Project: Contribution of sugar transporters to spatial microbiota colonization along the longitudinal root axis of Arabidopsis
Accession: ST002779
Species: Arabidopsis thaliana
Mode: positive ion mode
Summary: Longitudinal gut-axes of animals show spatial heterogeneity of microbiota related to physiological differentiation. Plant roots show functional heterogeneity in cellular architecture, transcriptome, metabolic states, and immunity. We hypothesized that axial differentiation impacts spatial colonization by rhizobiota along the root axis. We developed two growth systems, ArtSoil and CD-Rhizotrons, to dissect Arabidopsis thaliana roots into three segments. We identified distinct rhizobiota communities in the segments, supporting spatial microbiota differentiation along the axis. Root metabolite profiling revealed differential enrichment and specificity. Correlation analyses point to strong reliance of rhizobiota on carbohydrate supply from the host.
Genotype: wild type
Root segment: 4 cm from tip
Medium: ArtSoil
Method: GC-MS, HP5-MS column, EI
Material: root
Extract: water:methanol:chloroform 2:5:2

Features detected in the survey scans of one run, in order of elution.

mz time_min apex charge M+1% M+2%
159.066 13.13 8.1e3 - - -
145.054 13.13 8.0e3 - - -
99.020 13.13 7.0e3 - - -
64.022 13.13 5.9e3 - - -
72.039 13.13 3.8e3 - - -
161.080 13.13 3.7e3 - - -
65.037 13.13 3.6e3 - - -
185.070 13.13 1.9e4 - - -
63.022 13.13 1.7e4 - - -
317.140 13.13 1.5e4 - - -
78.035 13.13 1.4e4 - - -
229.106 13.13 1.2e4 - - -
143.057 13.13 1.2e4 - - -
422.213 13.13 1.1e4 1 39 23
221.085 13.13 1.0e4 - - -
207.103 13.13 9.9e3 1 16 -
62.015 13.13 9.4e3 - - -
144.046 13.13 9.3e3 - - -
104.056 13.13 9.0e3 - - -
90.042 13.13 8.3e3 - - -
306.146 13.13 8.2e3 - - -
88.027 13.13 8.0e3 - - -
291.125 13.13 7.8e3 1 28 18
115.044 13.13 7.4e3 - - -
126.032 13.13 6.8e3 - - -
61.009 13.13 6.5e3 - - -
150.052 13.13 6.5e3 - - -
140.049 13.13 6.4e3 - - -
87.022 13.13 6.3e3 - - -
318.142 13.13 5.9e3 - - -
207.033 13.13 5.6e3 - - -
395.189 13.13 5.3e3 - - -
170.069 13.13 4.8e3 - - -
93.040 13.13 4.1e3 - - -
230.108 13.13 3.5e3 - - -
86.018 13.13 3.1e3 - - -
222.085 13.13 2.6e3 - - -
396.192 13.13 2.5e3 - - -
219.233 13.13 2.2e3 - - -
80.013 13.13 2.2e3 - - -
203.091 13.13 1.8e4 - - -
160.075 13.13 1.2e4 - - -
158.066 13.13 7.7e3 - - -
113.039 13.13 6.6e3 - - -
305.140 13.13 5.2e3 - - -
175.058 13.13 4.7e3 - - -
81.033 13.13 4.4e3 - - -
105.052 13.13 3.8e3 - - -
151.040 13.13 3.7e3 - - -
132.040 13.13 3.5e3 - - -
242.113 13.13 2.9e3 - - -
201.110 13.13 2.8e3 - - -
98.015 13.13 2.7e3 - - -
148.173 13.13 2.5e3 - - -
83.052 13.14 3.4e3 - - -
174.112 13.15 1.0e4 - - -
78.026 13.15 7.1e3 - - -
221.083 13.19 3.9e3 - - -
475.004 13.19 2.4e3 - - -
281.049 13.19 2.3e3 - - -
651.139 13.19 2.9e3 - - -
400.982 13.19 2.3e3 - - -
207.030 13.20 2.3e3 - - -
126.016 13.20 2.3e3 - - -
100.074 13.21 2.2e3 - - -
392.172 13.22 7.7e3 1 36 17
89.041 13.22 5.2e3 - - -
302.121 13.23 6.1e3 1 23 -
217.105 13.23 4.5e3 - - -
103.055 13.23 3.1e3 - - -
295.080 13.25 7.3e3 1 23 -
279.048 13.25 2.6e3 - - -
305.137 13.27 2.9e3 - - -
394.181 13.29 4.9e3 - - -
333.135 13.29 2.6e3 - - -
221.082 13.29 2.4e3 - - -
395.181 13.29 2.4e3 - - -
217.071 13.29 1.6e4 1 22 10
205.106 13.29 8.6e3 1 20 -
117.035 13.29 5.2e3 - - -
189.075 13.29 3.2e3 - - -
129.066 13.29 2.9e3 - - -
319.151 13.29 2.4e3 - - -
147.173 13.29 4.2e3 1 15 -
101.040 13.30 4.5e3 - - -
133.037 13.30 2.3e3 - - -
117.070 13.30 9.7e3 - - -
116.063 13.30 4.6e3 - - -
349.165 13.36 5.6e3 1 31 -
159.082 13.36 3.1e3 - - -
129.071 13.36 9.3e3 - - -
259.115 13.36 6.4e3 1 23 -
69.029 13.36 4.5e3 - - -
100.020 13.38 6.8e3 - - -
99.036 13.38 5.6e3 - - -
101.049 13.38 3.3e3 - - -
198.051 13.38 2.7e3 - - -
186.098 13.38 1.1e4 - - -
341.125 13.38 1.1e4 1 34 16
188.091 13.38 7.1e3 - - -
